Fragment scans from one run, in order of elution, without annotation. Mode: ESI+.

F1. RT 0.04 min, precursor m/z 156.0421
72.9374:171
74.0968:171
113.9637:257
114.9481:45
130.0625:52
131.9749:73
132.9589:80
142.9667:70
150.9687:77
156.0422:999

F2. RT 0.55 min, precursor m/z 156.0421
72.9373:370
74.0967:110
90.9481:64
96.9377:83
102.9476:41
113.9636:508
115.9641:79
131.9743:204
132.9586:175
156.0421:999

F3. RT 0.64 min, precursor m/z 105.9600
53.0391:59
60.0649:42
64.9276:999
78.9971:85
97.0077:580
105.9630:282

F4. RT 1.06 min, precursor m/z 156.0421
72.9373:228
74.0967:173
90.9476:61
113.9635:261
130.0628:54
131.9738:118
132.9585:60
140.9508:32
150.9684:39
156.0421:999

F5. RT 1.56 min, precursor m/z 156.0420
72.9374:230
74.0966:198
90.9475:61
94.1253:47
113.9637:179
130.0630:70
131.9739:157
132.9586:66
142.9673:65
156.0420:999

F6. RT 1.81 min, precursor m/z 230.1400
73.9780:40
84.9596:219
124.0870:72
148.0875:62
174.9005:48
192.9106:250
210.9210:105
230.1403:999

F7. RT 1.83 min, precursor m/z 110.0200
67.0545:70
69.0449:34
69.9341:42
72.9373:406
77.9988:117
81.0700:32
87.0041:999
90.9478:142
96.0092:70
100.0245:29

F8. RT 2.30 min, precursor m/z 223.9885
57.0704:999
62.7267:754
80.8426:910
83.8026:821
132.7788:979
180.3175:894

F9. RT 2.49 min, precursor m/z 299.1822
54.9135:39
107.9544:41
268.2641:399
282.2778:431
285.0598:51
299.1826:999

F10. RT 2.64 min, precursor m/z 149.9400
68.0498:999
90.9033:413
105.0333:596
107.0853:352
109.0762:497
121.0280:465

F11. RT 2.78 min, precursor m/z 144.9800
62.9294:197
103.9556:122
121.9661:999
144.9823:34

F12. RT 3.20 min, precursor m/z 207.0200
115.9640:999
133.9742:317
165.9911:79
184.0016:100

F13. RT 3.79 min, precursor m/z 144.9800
56.9538:26
62.9295:228
63.9375:26
71.0726:29
103.9553:79
120.9647:156
121.9662:999
144.9819:35

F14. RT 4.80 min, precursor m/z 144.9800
62.9294:216
103.9556:159
120.9647:36
121.9660:999
122.9635:20
129.1220:20
144.9818:36

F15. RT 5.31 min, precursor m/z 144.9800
62.9294:173
103.9555:122
121.9660:999
144.9822:28

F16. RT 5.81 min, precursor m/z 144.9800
62.9294:241
103.9555:301
121.9660:999
144.9821:21

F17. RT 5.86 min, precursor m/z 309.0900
121.9664:51
138.9930:43
186.9927:36
210.0086:50
227.0350:135
228.0190:95
229.0143:125
268.0614:999
269.0651:63
309.0876:94

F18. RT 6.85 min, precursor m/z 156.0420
72.9374:559
74.0966:174
90.9475:277
113.9636:811
114.9650:93
131.9740:383
132.9584:329
142.9669:276
150.9685:108
156.0421:999

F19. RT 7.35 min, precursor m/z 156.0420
72.9372:272
74.0966:214
90.9474:75
113.9635:498
115.9639:74
130.0630:61
131.9741:207
132.9584:182
150.9687:66
156.0419:999

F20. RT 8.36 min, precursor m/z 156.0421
72.9373:378
74.0965:176
90.9475:62
113.9636:385
130.0630:66
131.9741:232
132.9582:47
142.9667:84
149.1257:50
156.0419:999

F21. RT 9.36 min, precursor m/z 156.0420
72.9375:329
74.0965:152
90.9472:92
93.0349:41
113.9636:425
115.9640:45
130.0629:59
131.9743:84
142.9669:63
156.0420:999

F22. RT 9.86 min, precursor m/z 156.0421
72.9373:343
73.9378:45
74.0966:120
90.9477:184
113.9636:512
114.9644:61
115.9643:111
130.0625:127
131.9741:227
156.0419:999

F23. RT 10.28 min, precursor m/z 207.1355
107.1309:140
115.9641:999
133.9746:225
149.0599:149
165.1131:291
207.1357:760

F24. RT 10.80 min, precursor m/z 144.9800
62.9294:166
103.9556:149
121.9660:999

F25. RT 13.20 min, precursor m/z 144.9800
62.9294:173
103.9554:134
121.9660:999
144.9818:38

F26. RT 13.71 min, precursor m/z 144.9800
62.9294:172
103.9554:133
121.9660:999
144.9819:29

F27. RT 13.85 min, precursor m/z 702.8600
80.9728:40
90.9766:471
141.1304:42
158.9640:408
226.9516:999
362.9271:51
538.8945:50

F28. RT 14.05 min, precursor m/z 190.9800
105.9629:999
108.9501:64
149.9401:51
149.9519:142
167.9631:117

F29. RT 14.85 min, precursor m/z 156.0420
72.9373:581
74.0966:153
90.9477:220
113.9637:615
115.9639:91
131.9743:323
132.9582:323
142.9669:191
150.9684:186
156.0421:999

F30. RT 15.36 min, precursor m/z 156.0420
72.9373:395
74.0965:182
113.9636:439
115.9639:82
130.0625:78
131.9740:161
132.9583:84
142.9667:177
150.9687:69
156.0420:999

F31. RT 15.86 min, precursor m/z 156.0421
72.9373:388
74.0966:246
90.9477:86
113.9637:459
115.9641:91
130.0627:76
131.9741:215
132.9582:90
142.9667:69
156.0419:999

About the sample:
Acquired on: Q Exactive
Run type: blank
Method: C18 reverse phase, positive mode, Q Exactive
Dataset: ONR Primary - Stool
